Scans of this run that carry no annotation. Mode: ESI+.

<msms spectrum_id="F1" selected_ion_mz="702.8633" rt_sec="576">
<mzs>135.0032 158.9652 184.0724 185.0845 216.9221 226.9503 294.9326 362.9267 434.2786</mzs>
<intensities>4.02 23.74 37.79 4.24 7.00 100.00 4.40 6.28 4.05</intensities>
</msms>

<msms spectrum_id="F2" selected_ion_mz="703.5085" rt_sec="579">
<mzs>158.9632 184.0725 226.9492 227.9534 294.9348 362.9239 479.2627 591.3800 592.3892 593.3723 703.5105</mzs>
<intensities>14.25 12.44 57.08 3.04 2.56 4.17 5.69 23.55 6.36 2.36 100.00</intensities>
</msms>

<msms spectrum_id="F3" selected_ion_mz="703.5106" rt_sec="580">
<mzs>158.9649 184.0737 200.9595 226.9515 227.9524 294.9398 362.9248 461.2495 462.2852 479.2621 591.3804 592.3839 593.3958 703.5101</mzs>
<intensities>12.93 11.71 2.37 42.29 2.79 3.81 6.00 2.21 2.30 10.03 30.81 9.80 2.98 100.00</intensities>
</msms>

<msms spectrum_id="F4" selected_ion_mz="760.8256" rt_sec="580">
<mzs>135.0015 158.9626 184.0697 200.9516 216.9200 218.9182 226.9510 310.9294 324.8998 336.9209 352.8985 354.8898 362.9351 420.8813</mzs>
<intensities>8.99 28.93 40.33 30.35 30.18 10.84 100.00 10.78 9.23 9.11 16.93 6.77 8.44 13.37</intensities>
</msms>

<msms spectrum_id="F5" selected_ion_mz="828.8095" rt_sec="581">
<mzs>158.9623 200.9565 216.9225 218.9203 226.9531 294.9311 336.9249 352.8919 353.9303 362.9251 420.8836 430.8996 490.8524 719.4598</mzs>
<intensities>17.05 14.55 44.12 7.64 100.00 10.66 8.16 27.32 9.48 12.96 26.86 9.55 7.77 8.62</intensities>
</msms>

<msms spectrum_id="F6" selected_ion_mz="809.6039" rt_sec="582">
<mzs>146.9807 158.9653 184.0671 200.9540 216.9217 226.9516 270.9693 308.0784 336.9203 404.8971 472.8963 527.3442 528.3533 809.6073</mzs>
<intensities>2.57 2.28 4.01 17.80 3.05 8.34 3.59 1.82 9.02 2.47 2.14 1.76 1.72 100.00</intensities>
</msms>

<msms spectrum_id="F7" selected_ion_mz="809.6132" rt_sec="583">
<mzs>135.0021 146.9827 158.9654 184.0698 200.9527 216.9213 226.9490 270.9753 336.9269 404.9044 472.9034 527.3548 528.3645 809.6082</mzs>
<intensities>1.00 2.65 1.85 3.62 7.26 1.42 6.43 1.18 3.22 1.24 1.08 4.08 0.96 100.00</intensities>
</msms>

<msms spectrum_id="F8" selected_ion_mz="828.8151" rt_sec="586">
<mzs>158.9634 200.9517 216.9203 218.9203 226.9155 226.9492 270.9810 294.9369 352.8938 362.9005 362.9336 420.8895 422.8827 488.8542</mzs>
<intensities>21.89 18.42 56.30 17.63 18.07 100.00 16.33 14.73 18.07 9.47 11.41 16.76 16.41 10.84</intensities>
</msms>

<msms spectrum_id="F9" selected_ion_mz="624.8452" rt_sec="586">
<mzs>158.9658 200.9503 216.9208 218.9160 226.9510 352.8965 393.9630 415.9738 477.9680 540.0006 558.0182 621.8997 622.0284 623.0266</mzs>
<intensities>12.93 14.11 20.19 10.28 28.49 5.61 8.00 6.38 5.31 12.73 7.56 7.82 100.00 11.08</intensities>
</msms>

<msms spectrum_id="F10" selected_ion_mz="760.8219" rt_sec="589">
<mzs>125.0039 158.9638 184.0752 200.9475 216.9208 218.9146 226.9215 226.9507 227.9523 294.9397 352.8940 354.8943 362.9274 420.8912</mzs>
<intensities>6.37 23.25 26.93 15.38 43.46 14.55 19.47 100.00 13.21 7.25 15.84 7.04 13.37 8.18</intensities>
</msms>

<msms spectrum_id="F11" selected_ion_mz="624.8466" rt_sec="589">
<mzs>134.9982 158.9626 216.9173 218.9217 226.9132 226.9505 340.3543 477.9906 540.0115 541.0079 558.0027 622.0187 622.9798 623.0520</mzs>
<intensities>8.72 18.02 22.64 12.22 5.37 31.69 6.96 10.63 10.63 4.66 5.72 100.00 7.35 12.50</intensities>
</msms>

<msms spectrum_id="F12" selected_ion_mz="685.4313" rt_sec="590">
<mzs>685.4315</mzs>
<intensities>100.00</intensities>
</msms>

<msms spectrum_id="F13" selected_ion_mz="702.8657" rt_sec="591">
<mzs>158.9627 184.0731 216.9109 226.9519 227.9527 294.9348 362.9175</mzs>
<intensities>31.23 14.71 4.24 100.00 4.81 6.28 12.19</intensities>
</msms>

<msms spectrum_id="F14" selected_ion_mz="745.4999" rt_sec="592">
<mzs>135.0024 158.9619 184.0737 200.8997 200.9514 216.9149 226.9473 227.9478 268.9366 270.9299 270.9739 336.9234 406.9542 685.4413</mzs>
<intensities>16.08 8.72 14.98 8.24 100.00 11.68 25.83 6.94 6.39 6.59 57.47 33.45 7.14 9.69</intensities>
</msms>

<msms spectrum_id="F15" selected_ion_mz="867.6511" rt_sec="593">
<mzs>134.9981 200.9484 216.9236 226.9504 260.9474 270.9788 326.8980 336.9268 362.8864 362.9246 394.8862 430.9126 685.4306 867.6537</mzs>
<intensities>2.49 4.00 1.45 17.48 2.23 4.12 1.65 3.52 2.09 7.23 2.75 2.43 1.65 100.00</intensities>
</msms>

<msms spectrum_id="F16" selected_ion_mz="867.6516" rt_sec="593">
<mzs>135.0042 158.9622 200.9561 226.9014 226.9516 270.9752 294.9399 336.9292 362.9220 378.9037 394.8805 430.9094 585.3973 867.6484</mzs>
<intensities>2.19 2.47 2.62 1.22 7.58 2.30 2.30 1.80 1.92 1.89 2.08 1.46 2.01 100.00</intensities>
</msms>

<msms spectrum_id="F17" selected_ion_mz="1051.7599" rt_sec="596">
<mzs>158.9638 200.9533 216.9297 226.9521 270.9724 336.9133 362.9251 406.9580 420.8839 430.8952 472.9062 498.8856 588.5436 1051.7721</mzs>
<intensities>16.27 16.21 12.02 54.25 10.45 10.89 8.07 6.70 9.51 9.01 6.76 9.51 8.89 100.00</intensities>
</msms>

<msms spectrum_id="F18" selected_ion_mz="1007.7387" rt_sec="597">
<mzs>135.0069 158.9635 216.9200 226.9138 226.9499 270.9690 336.9250 362.9231 396.9162 404.9032 430.9161 464.9008 600.8948 1007.7374</mzs>
<intensities>5.19 5.25 4.23 6.73 31.08 8.16 4.34 12.36 4.05 5.62 8.28 4.96 4.46 100.00</intensities>
</msms>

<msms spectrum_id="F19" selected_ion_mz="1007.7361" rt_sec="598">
<mzs>135.0004 158.9579 200.9543 226.9107 226.9512 270.9737 294.9379 336.9240 362.9274 404.9100 430.9167 460.8726 472.9070 1007.7328</mzs>
<intensities>4.84 5.46 5.64 7.25 41.97 6.72 7.01 5.05 13.59 7.40 11.47 4.05 4.08 100.00</intensities>
</msms>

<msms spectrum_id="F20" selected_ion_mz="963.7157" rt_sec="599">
<mzs>135.0025 158.9623 200.9530 216.9286 226.8796 226.9460 270.9837 294.9353 336.9474 352.8979 362.9264 420.8827 430.9182 963.7069</mzs>
<intensities>2.78 9.52 6.59 3.94 3.41 16.80 5.25 3.48 2.82 4.24 5.67 10.72 4.57 100.00</intensities>
</msms>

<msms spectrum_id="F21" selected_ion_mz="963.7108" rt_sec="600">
<mzs>158.9638 200.9487 216.9265 226.8974 226.9512 270.9636 336.9299 352.9017 354.8755 362.9202 420.8836 430.9021 624.8375 963.7080</mzs>
<intensities>5.50 6.52 3.48 2.38 24.13 4.25 2.10 5.91 2.29 2.94 7.04 3.60 2.19 100.00</intensities>
</msms>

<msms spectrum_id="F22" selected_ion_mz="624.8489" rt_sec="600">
<mzs>158.9630 200.9505 216.9224 218.9221 226.9504 270.9783 331.9418 340.3541 455.9879 477.9885 540.0063 558.0159 622.0282 623.0323</mzs>
<intensities>15.59 11.04 34.55 9.67 40.65 5.54 8.60 8.14 5.54 5.00 15.14 6.61 100.00 21.29</intensities>
</msms>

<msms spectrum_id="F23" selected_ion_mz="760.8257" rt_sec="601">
<mzs>135.0026 158.9646 184.0676 200.9592 216.9212 218.9170 226.8967 226.9508 227.9515 270.9819 286.0391 352.8914 354.9007 362.9291</mzs>
<intensities>12.21 25.46 12.41 16.17 36.43 24.82 6.70 100.00 7.64 6.99 6.20 19.70 7.05 6.40</intensities>
</msms>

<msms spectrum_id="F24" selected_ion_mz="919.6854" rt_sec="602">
<mzs>158.9587 200.9489 216.9250 226.9527 242.9495 333.0897 336.9338 351.0896 362.9204 378.9149 430.9113 917.5392 917.6345 919.6800</mzs>
<intensities>1.77 2.19 3.04 11.77 1.71 2.33 2.07 3.11 2.03 1.84 3.46 1.93 5.52 100.00</intensities>
</msms>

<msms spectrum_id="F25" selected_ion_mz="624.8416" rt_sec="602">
<mzs>134.9996 158.9635 200.9515 216.9226 218.9187 226.9498 331.9632 393.9753 415.9721 477.9852 539.9993 621.9547 622.0277 623.0289</mzs>
<intensities>6.90 31.98 9.37 27.37 9.37 38.31 4.94 5.55 5.28 4.80 17.29 14.98 100.00 15.99</intensities>
</msms>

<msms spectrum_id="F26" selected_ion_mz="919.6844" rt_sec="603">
<mzs>134.9979 158.9650 200.9560 226.9498 305.0941 336.9228 351.1109 362.9142 407.1677 430.9039 472.9145 512.9226 917.6475 919.6848</mzs>
<intensities>2.46 4.36 3.44 22.84 2.76 2.06 2.55 2.46 2.19 4.67 2.08 2.10 5.27 100.00</intensities>
</msms>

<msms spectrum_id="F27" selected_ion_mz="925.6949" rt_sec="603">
<mzs>158.9643 216.9177 226.9514 244.9763 270.9779 312.9687 362.9222 378.9102 380.9550 420.8861 921.6848 921.7012 922.6827 925.6957</mzs>
<intensities>7.34 6.30 30.44 6.75 7.37 4.88 6.21 5.15 4.97 5.11 8.56 9.19 5.95 100.00</intensities>
</msms>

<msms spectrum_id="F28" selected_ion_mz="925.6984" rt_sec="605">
<mzs>135.0034 158.9659 226.9504 270.9732 294.9427 312.0427 314.9968 336.9304 362.9279 378.9203 430.9143 448.9372 921.6879 925.6931</mzs>
<intensities>3.28 3.40 21.55 6.38 3.87 4.83 3.79 4.97 3.66 3.57 4.51 4.44 3.81 100.00</intensities>
</msms>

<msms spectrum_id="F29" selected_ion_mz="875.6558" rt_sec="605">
<mzs>135.0052 158.9629 200.9487 216.9174 218.9199 226.9504 270.9749 294.9347 328.8832 336.9276 362.9289 396.9305 430.9118 875.6527</mzs>
<intensities>2.87 5.35 5.26 2.63 2.33 15.89 7.74 2.61 2.24 6.00 3.07 2.63 3.91 100.00</intensities>
</msms>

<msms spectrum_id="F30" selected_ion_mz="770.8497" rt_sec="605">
<mzs>158.9645 226.9524 294.9358 362.9261 430.9106</mzs>
<intensities>16.47 100.00 6.15 10.83 5.52</intensities>
</msms>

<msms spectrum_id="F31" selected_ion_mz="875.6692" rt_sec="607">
<mzs>135.0009 158.9616 200.9482 226.9503 227.9490 260.9491 270.9772 294.9424 298.0237 362.9338 396.9208 404.9232 553.4443 875.6585</mzs>
<intensities>6.87 14.61 16.72 44.07 8.61 8.92 29.64 11.67 6.18 7.87 6.05 5.49 6.30 100.00</intensities>
</msms>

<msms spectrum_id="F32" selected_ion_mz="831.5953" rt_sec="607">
<mzs>158.9683 200.9452 216.9179 218.9206 226.9509 270.9718 294.9349 336.9253 352.8875 354.8922 362.9197 420.8810 719.4454 720.4876</mzs>
<intensities>13.03 13.55 30.74 14.83 100.00 23.01 11.82 9.14 16.29 10.99 21.15 12.21 10.42 11.89</intensities>
</msms>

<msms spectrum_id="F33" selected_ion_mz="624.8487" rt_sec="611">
<mzs>135.0036 158.9624 200.9527 216.9229 226.9088 226.9516 476.0063 477.9716 540.0170 541.0138 558.0187 621.9276 622.0286 623.0352</mzs>
<intensities>7.20 25.49 15.19 29.54 6.57 51.95 6.91 10.71 19.18 7.01 11.49 15.87 100.00 26.42</intensities>
</msms>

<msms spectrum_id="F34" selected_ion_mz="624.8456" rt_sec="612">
<mzs>158.9636 200.9571 216.9238 218.9212 226.9144 226.9502 393.9638 413.9787 476.0069 477.9769 540.0049 558.0259 622.0322 623.0336</mzs>
<intensities>16.02 7.16 14.90 7.09 6.59 33.94 4.97 5.51 8.36 8.70 19.91 4.93 100.00 27.27</intensities>
</msms>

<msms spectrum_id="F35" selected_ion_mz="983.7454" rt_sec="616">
<mzs>134.9976 158.9664 200.9499 226.9471 270.9810 314.9971 336.9113 352.8942 354.8993 359.0276 362.9221 404.8981 474.9453 983.7375</mzs>
<intensities>4.54 8.26 10.75 16.46 3.22 3.00 4.64 3.81 3.37 3.47 8.58 3.59 3.88 100.00</intensities>
</msms>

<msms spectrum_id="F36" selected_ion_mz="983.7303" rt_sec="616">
<mzs>158.9652 200.9571 216.9195 226.9498 239.0977 270.9849 294.9347 299.0499 336.9285 362.9265 379.8882 430.9135 528.3502 983.7416</mzs>
<intensities>6.80 6.88 2.92 14.66 3.78 2.90 4.29 4.40 6.02 9.36 2.97 3.93 4.37 100.00</intensities>
</msms>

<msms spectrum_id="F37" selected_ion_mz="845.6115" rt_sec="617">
<mzs>158.9590 200.9553 226.9527 235.1017 270.9739 279.0905 297.0971 336.9280 472.9118 785.5599 785.6048 842.6241 843.6330 845.6086</mzs>
<intensities>8.31 18.51 38.43 8.18 9.41 21.19 24.74 19.24 9.47 9.34 11.55 13.93 11.55 100.00</intensities>
</msms>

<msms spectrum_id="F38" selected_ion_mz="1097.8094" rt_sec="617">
<mzs>158.9644 226.9508 270.9701 310.2817 352.8981 362.9163 404.9120 420.8793 430.9156 488.8604 566.8817 624.8272 692.8174 1097.8042</mzs>
<intensities>10.44 77.15 10.08 8.56 9.50 18.49 8.12 17.98 20.67 15.88 8.99 9.79 11.38 100.00</intensities>
</msms>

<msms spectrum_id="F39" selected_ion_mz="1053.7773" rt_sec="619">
<mzs>135.0009 158.9627 200.9596 218.9128 226.9477 270.9785 310.2724 354.9160 362.9178 430.9106 438.9096 846.6125 983.7300 1053.7847</mzs>
<intensities>3.29 7.03 4.50 3.91 27.42 6.71 4.82 3.53 4.85 7.18 3.23 3.68 5.50 100.00</intensities>
</msms>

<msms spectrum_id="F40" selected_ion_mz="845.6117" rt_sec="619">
<mzs>158.9626 200.9502 207.1063 216.9187 226.9473 235.0915 279.0876 297.0967 336.9146 733.4872 734.5060 785.5759 842.6556 843.6268</mzs>
<intensities>25.61 61.20 21.13 18.71 61.54 23.78 38.59 100.00 22.40 28.60 19.52 24.11 28.01 21.13</intensities>
</msms>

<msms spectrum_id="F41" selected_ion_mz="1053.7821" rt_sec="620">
<mzs>135.0052 158.9678 216.9085 226.9477 270.9770 309.2734 336.9207 362.9234 420.8761 430.9090 446.8986 540.8846 983.7283 1053.7762</mzs>
<intensities>6.68 17.30 5.25 29.05 9.75 4.88 4.79 8.32 5.57 4.71 4.71 7.50 4.88 100.00</intensities>
</msms>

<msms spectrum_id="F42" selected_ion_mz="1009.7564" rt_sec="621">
<mzs>158.9609 200.9465 226.9486 270.9780 294.9403 309.2731 310.2878 362.9218 394.8831 396.9257 430.8864 430.9102 437.1697 1009.7532</mzs>
<intensities>7.11 2.69 16.58 4.72 4.31 3.26 2.89 4.94 3.09 2.40 2.63 3.23 2.39 100.00</intensities>
</msms>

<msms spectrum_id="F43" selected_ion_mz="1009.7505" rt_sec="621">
<mzs>135.0001 158.9656 226.9512 270.9714 309.2733 310.2830 362.9279 430.8765 430.9116 462.8784 464.9049 472.9012 566.8843 1009.7521</mzs>
<intensities>2.42 6.26 18.18 4.73 2.61 2.01 6.95 2.38 5.26 2.10 2.17 2.47 3.85 100.00</intensities>
</msms>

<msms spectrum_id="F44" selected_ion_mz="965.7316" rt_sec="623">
<mzs>158.9665 200.9543 216.9276 226.9512 240.0876 270.9789 309.2782 352.8918 362.9275 420.8862 422.8841 430.9156 488.8629 965.7308</mzs>
<intensities>2.33 1.83 2.21 16.44 1.82 3.85 1.89 1.95 2.37 3.67 2.57 3.58 1.74 100.00</intensities>
</msms>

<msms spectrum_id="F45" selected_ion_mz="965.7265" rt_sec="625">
<mzs>135.0065 158.9626 216.9196 226.9537 270.9751 294.9360 309.2753 352.8971 362.9251 420.8802 430.8961 488.8735 556.8672 965.7255</mzs>
<intensities>1.31 1.23 2.52 9.04 2.09 1.51 2.19 1.90 4.13 2.98 1.23 1.33 1.27 100.00</intensities>
</msms>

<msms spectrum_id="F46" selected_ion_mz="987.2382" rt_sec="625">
<mzs>226.9512 270.9698 362.9312 983.7404 984.6761 984.7601 984.9875 985.2387 987.2361</mzs>
<intensities>25.88 4.99 5.08 12.05 4.94 9.97 5.06 100.00 86.23</intensities>
</msms>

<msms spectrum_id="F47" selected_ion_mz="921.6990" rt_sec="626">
<mzs>158.9590 162.0451 200.9506 226.9527 243.9491 270.9810 310.9285 362.9241 379.8945 430.8860 448.9250 515.8922 516.9217 921.6989</mzs>
<intensities>3.18 1.88 2.89 16.54 1.93 5.69 2.07 2.34 1.82 1.94 1.97 1.90 2.45 100.00</intensities>
</msms>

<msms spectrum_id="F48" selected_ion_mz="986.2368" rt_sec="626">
<mzs>158.9595 169.0498 226.9504 270.9761 300.0639 301.0518 357.0670 359.9986 362.9247 430.9076 921.7183 983.7448 984.7357 986.2329</mzs>
<intensities>5.71 4.68 15.87 6.67 5.05 5.51 5.00 4.83 4.52 4.98 5.08 19.86 10.06 100.00</intensities>
</msms>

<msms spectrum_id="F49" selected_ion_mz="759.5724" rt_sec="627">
<mzs>158.9703 184.0737 200.9518 216.9203 218.9221 226.9495 270.9769 352.8941 362.9354 535.3164 647.4461 648.4438 649.4485 759.5706</mzs>
<intensities>5.56 6.32 7.76 17.92 3.42 35.77 4.34 8.20 5.94 7.95 19.07 6.46 3.23 100.00</intensities>
</msms>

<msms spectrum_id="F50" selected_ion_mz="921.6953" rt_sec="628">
<mzs>135.0018 200.9554 216.9243 226.9522 270.9684 309.2573 309.2816 310.9252 362.9119 378.9201 379.9116 430.8939 447.8958 921.7023</mzs>
<intensities>1.50 2.04 1.51 9.01 2.78 1.40 1.28 1.55 1.85 1.44 1.85 1.57 1.42 100.00</intensities>
</msms>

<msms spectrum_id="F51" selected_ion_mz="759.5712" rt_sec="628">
<mzs>134.9997 158.9633 184.0727 200.9494 216.9234 226.9514 270.9815 352.8973 420.8792 423.1917 535.3158 647.4441 648.4569 759.5736</mzs>
<intensities>4.23 14.43 4.03 5.71 15.10 43.63 4.49 7.87 3.20 3.75 6.45 28.96 11.22 100.00</intensities>
</msms>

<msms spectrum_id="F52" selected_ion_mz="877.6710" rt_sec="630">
<mzs>135.0040 158.9640 200.9546 226.9518 265.9611 268.9654 270.9705 294.9285 336.9261 362.9278 404.9085 430.9015 472.9070 877.6721</mzs>
<intensities>5.95 5.33 9.12 13.10 1.68 3.10 4.78 1.58 6.37 3.91 3.15 2.93 4.87 100.00</intensities>
</msms>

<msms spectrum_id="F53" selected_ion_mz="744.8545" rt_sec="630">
<mzs>134.0186 135.0038 158.9663 184.0548 200.9147 200.9517 226.9499 268.9386 270.9743 336.9263 338.9428 404.9080 678.5969 679.5781</mzs>
<intensities>4.74 14.34 5.33 5.21 4.39 100.00 19.45 4.16 22.90 10.69 4.32 11.35 27.61 10.65</intensities>
</msms>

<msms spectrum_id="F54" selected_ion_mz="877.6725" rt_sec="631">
<mzs>135.0073 158.9665 200.9160 200.9498 226.9183 226.9498 270.9773 336.9075 336.9334 362.9174 404.9198 420.8847 430.9356 877.6707</mzs>
<intensities>1.43 1.85 1.82 6.98 1.44 6.93 2.47 4.08 3.53 1.62 1.52 1.34 1.46 100.00</intensities>
</msms>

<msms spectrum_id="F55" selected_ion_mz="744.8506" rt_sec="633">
<mzs>134.0123 135.0058 158.9454 158.9615 200.9515 226.9512 269.9876 270.9760 271.9866 336.9259 394.8796 404.9180 678.5929 679.6080</mzs>
<intensities>6.57 36.40 4.93 6.62 100.00 32.13 5.49 52.93 4.57 30.44 6.01 9.86 12.94 6.11</intensities>
</msms>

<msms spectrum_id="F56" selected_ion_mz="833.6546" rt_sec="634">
<mzs>135.0071 158.9378 158.9622 184.0754 200.9500 218.9256 226.9521 270.9791 294.9374 362.9301 379.9122 430.9087 558.8374 833.6505</mzs>
<intensities>3.49 3.36 8.47 3.02 9.15 5.82 47.00 8.87 3.70 15.93 3.64 4.29 3.14 100.00</intensities>
</msms>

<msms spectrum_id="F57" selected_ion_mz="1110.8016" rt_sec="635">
<mzs>135.0004 158.9622 226.9520 270.9770 294.9345 362.9278 430.8392 430.9162 447.8964 498.9037 499.9073 566.8923 634.8879 702.8702</mzs>
<intensities>9.70 9.90 100.00 16.35 11.16 36.62 9.90 75.54 9.57 24.39 7.11 27.51 15.75 14.88</intensities>
</msms>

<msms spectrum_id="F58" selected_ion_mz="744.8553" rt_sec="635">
<mzs>135.0049 158.9669 174.0183 184.0758 200.9543 226.9505 269.9900 270.9746 336.9227 338.9669 404.9200 406.9525 675.5546 678.5972</mzs>
<intensities>27.08 12.30 4.58 7.92 100.00 43.07 4.72 37.45 19.19 7.58 6.65 7.78 4.97 11.57</intensities>
</msms>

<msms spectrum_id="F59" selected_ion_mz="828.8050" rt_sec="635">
<mzs>158.9642 200.9498 216.9241 218.9218 226.9526 270.9792 294.9329 336.9239 352.8940 354.9035 362.9305 420.8957 430.9045 759.5828</mzs>
<intensities>18.59 16.93 30.13 11.02 100.00 8.91 9.80 11.69 21.94 13.53 13.53 15.70 7.74 6.79</intensities>
</msms>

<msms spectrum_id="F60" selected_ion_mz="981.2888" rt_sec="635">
<mzs>167.0555 200.9530 225.0458 226.9476 239.0937 270.9822 299.0574 300.0584 355.0660 359.0284 362.9278 429.0887 431.0846 503.1086</mzs>
<intensities>50.15 27.95 36.35 56.88 100.00 25.83 72.07 29.71 72.56 67.82 25.83 47.90 25.00 33.08</intensities>
</msms>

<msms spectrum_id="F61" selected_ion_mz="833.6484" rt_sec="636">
<mzs>135.0054 158.9606 200.9544 216.9262 226.9496 270.9848 286.9650 294.9308 354.8934 362.9307 430.8971 474.9378 649.5280 833.6511</mzs>
<intensities>6.18 9.47 10.02 4.67 42.36 9.83 3.62 6.43 4.10 6.24 3.91 3.42 3.11 100.00</intensities>
</msms>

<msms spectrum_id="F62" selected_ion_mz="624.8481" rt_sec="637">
<mzs>158.9650 200.9519 216.9225 218.9219 226.9525 270.9783 294.9359 415.9695 455.9818 477.9846 540.0054 558.0244 622.0281 623.0372</mzs>
<intensities>21.88 19.87 30.05 6.84 31.49 7.99 5.43 5.38 8.33 13.93 13.07 5.81 100.00 22.90</intensities>
</msms>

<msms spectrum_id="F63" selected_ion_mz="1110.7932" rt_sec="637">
<mzs>135.0046 158.9580 200.9479 226.9522 270.9721 294.9413 362.9235 430.8775 430.9150 431.9279 498.8973 566.8913 634.8738 702.8428</mzs>
<intensities>11.32 12.42 13.13 100.00 13.21 12.89 54.64 28.30 65.19 10.14 29.88 35.30 23.51 10.22</intensities>
</msms>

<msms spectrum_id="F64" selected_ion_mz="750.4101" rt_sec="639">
<mzs>135.0002 184.0716 200.9549 216.9217 226.9471 270.9778 271.9789 709.2040 709.3812 710.2581 710.3810 711.3813 712.3849 750.4109</mzs>
<intensities>6.24 4.91 8.26 8.87 16.35 5.94 4.45 4.73 100.00 4.93 50.73 61.91 15.53 4.31</intensities>
</msms>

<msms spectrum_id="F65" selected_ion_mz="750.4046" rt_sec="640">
<mzs>135.0036 200.9514 226.9480 270.9773 709.2021 709.3816 710.3849 711.2319 711.3788 712.3820</mzs>
<intensities>8.00 5.63 11.41 14.61 5.33 100.00 60.55 4.06 60.55 24.73</intensities>
</msms>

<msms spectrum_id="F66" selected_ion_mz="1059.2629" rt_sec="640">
<mzs>158.9651 226.9502 239.0928 270.9780 299.0589 300.0579 355.0705 356.0585 362.9250 378.9106 380.9485 430.9093 515.8970 1059.2593</mzs>
<intensities>11.48 61.77 10.92 9.84 11.48 8.03 9.50 10.80 17.65 8.76 11.48 23.99 8.37 100.00</intensities>
</msms>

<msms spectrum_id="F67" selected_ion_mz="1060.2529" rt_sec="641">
<mzs>135.0060 158.9636 226.9512 243.9342 270.9775 299.0535 352.8881 355.0727 362.9204 430.9178 504.1260 566.8835 583.8776 1060.2450</mzs>
<intensities>11.96 11.89 87.63 12.11 17.17 9.85 10.77 14.43 22.94 20.26 8.94 12.03 11.61 100.00</intensities>
</msms>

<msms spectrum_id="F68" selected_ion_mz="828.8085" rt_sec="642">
<mzs>135.0083 158.9671 200.9529 216.9259 218.9207 226.9534 270.9615 294.9393 336.9193 352.8971 362.9238 420.8636 488.8698 759.5444</mzs>
<intensities>7.35 22.86 23.54 19.69 9.84 100.00 8.43 19.02 6.27 19.02 18.01 12.88 11.80 12.61</intensities>
</msms>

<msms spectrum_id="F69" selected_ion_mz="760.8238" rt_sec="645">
<mzs>135.0029 158.9634 184.0698 200.9506 216.9171 218.9147 226.9506 268.9538 270.9755 284.9080 294.9391 352.8961 420.8789 647.4272</mzs>
<intensities>14.58 49.32 11.44 18.93 37.60 12.81 100.00 9.33 12.60 9.81 14.37 16.76 10.90 9.61</intensities>
</msms>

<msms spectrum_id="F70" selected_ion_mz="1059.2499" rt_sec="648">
<mzs>226.9502 299.0584 355.0642 356.0667 357.0699 362.9271 415.0310 429.0654 430.9067 431.0832 503.0965 583.8811 651.8721 1059.2534</mzs>
<intensities>28.83 12.02 13.83 5.62 11.51 8.18 4.85 6.53 9.34 4.98 4.75 5.98 6.01 100.00</intensities>
</msms>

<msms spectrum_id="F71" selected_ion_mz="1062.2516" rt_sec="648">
<mzs>158.9642 218.9286 226.9504 227.9617 270.9682 312.0365 314.9957 362.9218 430.9103 1059.2560 1059.7212 1060.2546 1060.7361 1062.2533</mzs>
<intensities>8.88 4.82 24.46 5.05 7.01 5.36 7.77 13.67 10.03 92.33 7.81 100.00 9.30 74.85</intensities>
</msms>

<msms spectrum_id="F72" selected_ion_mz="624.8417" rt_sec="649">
<mzs>158.9610 200.9514 216.9225 226.9492 311.2923 393.9640 455.9728 475.9821 478.0001 539.9614 540.0023 557.9883 622.0299 623.0245</mzs>
<intensities>22.84 13.21 25.85 48.61 6.78 5.77 6.78 5.38 7.70 10.63 11.37 7.43 100.00 20.69</intensities>
</msms>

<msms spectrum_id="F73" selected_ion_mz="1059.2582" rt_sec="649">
<mzs>226.9483 239.0888 299.0644 301.0584 355.0670 356.0600 362.9300 430.0888 430.9028 447.9018 503.1120 583.8685 787.8541 1059.2494</mzs>
<intensities>30.18 9.59 9.23 7.28 9.46 14.37 10.52 8.20 12.94 12.33 7.05 7.74 8.44 100.00</intensities>
</msms>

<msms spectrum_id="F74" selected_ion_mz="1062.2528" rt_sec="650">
<mzs>158.9624 200.9193 216.9146 226.9508 270.9748 362.9267 380.9398 430.9233 516.9236 1059.2559 1060.0503 1060.2533 1060.7261 1062.2594</mzs>
<intensities>9.78 4.57 5.18 38.64 11.66 10.67 5.18 9.18 4.72 93.76 7.06 100.00 7.23 63.86</intensities>
</msms>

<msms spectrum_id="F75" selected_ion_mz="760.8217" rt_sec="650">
<mzs>135.0061 158.9614 184.0759 200.9522 216.9240 218.9125 226.9502 270.9747 294.9416 308.0271 352.8953 354.8970 362.9075 420.8732</mzs>
<intensities>6.58 19.74 7.61 20.90 22.71 8.06 100.00 10.97 8.51 6.20 11.61 10.45 9.74 6.38</intensities>
</msms>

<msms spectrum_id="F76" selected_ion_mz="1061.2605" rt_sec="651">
<mzs>135.0053 226.9470 270.9744 294.9452 315.0071 362.9271 378.9045 380.9373 430.9079 447.9037 515.0035 566.8880 1059.2618 1061.2584</mzs>
<intensities>6.43 29.92 13.99 6.04 6.39 13.14 5.77 5.73 14.81 13.18 5.69 7.52 100.00 95.75</intensities>
</msms>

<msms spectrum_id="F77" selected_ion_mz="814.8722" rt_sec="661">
<mzs>135.0020 158.9636 200.9523 226.9468 270.0081 270.9741 271.9730 294.9296 336.9305 404.9029 406.9474 406.9713 430.9148 474.9386</mzs>
<intensities>31.49 14.15 43.63 63.13 11.43 100.00 8.79 8.94 28.22 11.35 12.44 17.65 14.07 11.58</intensities>
</msms>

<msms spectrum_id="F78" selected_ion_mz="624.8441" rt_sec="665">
<mzs>158.9638 216.9232 226.9467 269.9391 475.9846 477.0042 477.9996 539.9597 540.0129 558.0159 621.5521 621.8477 622.0343 623.0327</mzs>
<intensities>9.61 21.88 25.63 5.24 6.32 5.75 7.70 6.16 16.03 6.37 5.29 6.78 100.00 34.35</intensities>
</msms>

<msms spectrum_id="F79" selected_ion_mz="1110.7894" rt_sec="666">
<mzs>135.0016 158.9628 226.9494 270.9799 362.8665 362.9208 430.8040 430.9050 431.9030 465.1964 498.8896 566.8818 634.8858 702.8649</mzs>
<intensities>10.28 11.19 100.00 18.91 12.85 54.59 12.03 79.30 9.53 8.09 36.45 24.21 15.12 9.61</intensities>
</msms>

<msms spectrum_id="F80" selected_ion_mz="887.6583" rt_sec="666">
<mzs>158.9656 200.9522 226.9127 226.9488 227.9523 270.9707 271.9679 311.0100 362.9183 430.9021 566.8928 775.5130 776.5393 887.6624</mzs>
<intensities>26.10 4.64 7.40 46.00 6.17 16.10 4.64 5.58 17.80 5.70 5.35 7.64 10.87 100.00</intensities>
</msms>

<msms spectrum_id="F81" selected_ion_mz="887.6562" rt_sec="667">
<mzs>135.0053 158.9590 200.9510 216.9286 226.9521 227.9538 270.9761 301.2071 362.8904 362.9304 430.9240 474.9388 775.5476 887.6553</mzs>
<intensities>12.41 12.18 8.22 8.10 47.51 6.26 21.31 6.84 5.69 13.50 11.03 5.97 11.25 100.00</intensities>
</msms>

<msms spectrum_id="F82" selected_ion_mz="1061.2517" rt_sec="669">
<mzs>135.0017 158.9686 226.9490 294.9347 312.0425 362.9275 406.9516 430.9135 447.8993 515.8950 634.8782 1058.7825 1059.2543 1061.2438</mzs>
<intensities>14.51 9.89 42.41 12.36 10.71 33.54 9.95 38.99 12.42 9.70 8.69 10.33 100.00 87.28</intensities>
</msms>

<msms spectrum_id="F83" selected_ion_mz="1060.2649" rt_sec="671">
<mzs>158.9672 226.9514 239.0921 241.0910 270.9821 294.9383 301.0625 362.9253 430.9149 447.9016 498.9056 1057.8107 1058.7236 1060.2582</mzs>
<intensities>13.18 64.19 10.46 15.76 16.63 17.12 10.32 21.99 34.88 18.63 13.54 33.38 11.60 100.00</intensities>
</msms>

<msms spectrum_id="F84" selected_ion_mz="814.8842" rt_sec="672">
<mzs>135.0050 184.0490 184.0755 200.9126 200.9537 226.9512 270.9761 271.9767 294.9456 336.9240 343.2138 406.9595 430.9096 474.9320</mzs>
<intensities>33.94 7.57 9.14 12.21 31.01 75.00 100.00 10.93 7.57 11.86 8.64 13.50 10.14 9.28</intensities>
</msms>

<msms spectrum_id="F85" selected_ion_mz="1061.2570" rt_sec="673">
<mzs>135.0029 200.9576 226.9499 270.9747 315.0038 362.9194 430.9146 516.9265 584.9158 1057.8153 1058.7992 1058.8469 1059.2638 1061.2557</mzs>
<intensities>10.93 8.44 43.80 21.13 9.92 9.18 11.20 7.75 7.70 22.51 16.41 12.84 95.70 100.00</intensities>
</msms>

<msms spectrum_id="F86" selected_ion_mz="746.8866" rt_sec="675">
<mzs>134.0054 134.0250 135.0006 158.9619 176.0660 200.9510 202.9919 226.9110 226.9501 270.9762 271.9864 336.9009 336.9302 406.9569</mzs>
<intensities>6.59 7.34 40.60 8.64 11.25 70.31 10.57 7.61 47.66 100.00 8.85 20.92 24.41 7.34</intensities>
</msms>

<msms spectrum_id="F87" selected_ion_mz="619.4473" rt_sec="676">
<mzs>135.0051 158.9588 200.9508 208.9566 226.9525 253.1030 349.0003 368.9257 404.8875 413.9821 475.9908 477.9944 540.0089 558.0217</mzs>
<intensities>25.68 37.01 34.03 28.66 100.00 23.88 20.00 20.30 20.90 25.68 27.47 29.54 52.25 29.54</intensities>
</msms>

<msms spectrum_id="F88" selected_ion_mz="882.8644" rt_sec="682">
<mzs>135.0036 158.9645 200.9535 226.9482 270.9751 271.9814 336.9240 338.9604 404.8478 404.9234 406.9482 430.9203 472.8916 474.9349</mzs>
<intensities>17.16 20.92 25.78 69.14 100.00 13.90 23.46 14.99 8.76 11.80 17.96 9.20 9.34 24.55</intensities>
</msms>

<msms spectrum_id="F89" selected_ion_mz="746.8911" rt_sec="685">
<mzs>135.0024 158.9670 200.9508 226.9184 226.9517 270.8979 270.9726 336.9243 362.9238 406.9625 407.9494 675.6154 677.6381 709.3830</mzs>
<intensities>32.74 10.63 65.82 5.15 24.01 8.07 100.00 27.98 6.67 5.85 5.31 10.03 6.18 6.72</intensities>
</msms>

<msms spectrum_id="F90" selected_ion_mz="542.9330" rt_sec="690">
<mzs>134.0236 135.0036 158.9695 174.9919 200.8783 200.9217 200.9540 226.9244 226.9469 256.2673 268.9803 270.9772 311.2712 312.2939</mzs>
<intensities>5.76 100.00 7.28 5.07 4.66 5.82 24.63 5.01 5.07 6.35 5.30 14.62 7.40 5.65</intensities>
</msms>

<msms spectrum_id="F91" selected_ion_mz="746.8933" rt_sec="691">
<mzs>135.0043 158.9655 200.9523 201.9417 226.9510 268.9616 270.9784 271.9828 336.9227 338.9456 675.5859 676.6069 676.6381 709.3797</mzs>
<intensities>40.38 17.49 53.96 5.87 24.44 6.41 100.00 8.54 13.94 5.63 8.72 6.29 7.95 9.91</intensities>
</msms>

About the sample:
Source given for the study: animalia
Mass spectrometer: maXis
Preparation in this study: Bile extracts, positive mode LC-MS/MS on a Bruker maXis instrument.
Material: bile
Method: positive mode LC-MS/MS, maXis
Project: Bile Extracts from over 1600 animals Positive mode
